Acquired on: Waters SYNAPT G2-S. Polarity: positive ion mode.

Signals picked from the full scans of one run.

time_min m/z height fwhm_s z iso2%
0.57 144.992 2.2e4 17 - -
0.63 170.092 5.3e4 20 - -
0.63 156.077 1.5e4 24 - -
0.63 110.071 1.2e4 16 - -
0.63 130.086 8.2e3 26 - -
0.63 109.076 4.6e3 24 - -
0.63 126.102 3.6e3 12 - -
0.63 142.949 2.2e3 17 - -
0.63 136.931 2.0e3 29 - -
0.63 227.113 1.5e3 26 - -
0.71 144.102 5.2e6 17 1 -
0.71 114.066 2.9e5 17 - -
0.71 182.058 1.2e5 26 - -
0.71 136.048 1.6e4 21 - -
0.77 236.998 3.3e4 20 - -
0.77 160.097 2.2e4 12 1 -
0.77 132.077 1.7e4 12 1 -
0.77 252.972 1.6e4 12 - -
0.77 100.076 1.1e4 21 - -
0.77 142.086 9.3e3 17 - -
0.77 191.045 5.9e3 24 - -
0.77 217.154 5.2e3 21 - -
0.77 314.084 4.9e3 12 - -
0.77 278.123 2.4e3 12 - -
0.77 156.102 2.4e3 12 - -
0.77 129.102 2.0e3 12 - -
0.77 129.066 1.9e3 12 - -
0.77 241.129 1.7e3 17 - -
0.77 173.092 1.6e3 12 - -
0.77 157.060 1.5e3 20 - -
0.77 114.091 1.4e3 24 - -
0.77 274.953 1.3e3 17 - -
0.77 230.123 1.3e3 17 - -
0.77 111.056 1.3e3 20 - -
0.77 258.979 1.2e3 20 - -
0.86 169.035 2.5e4 13 - -
0.86 152.032 1.1e4 13 - -
0.86 242.045 6.1e3 17 - -
0.86 158.117 4.7e3 17 - -
0.86 144.066 2.7e3 17 - -
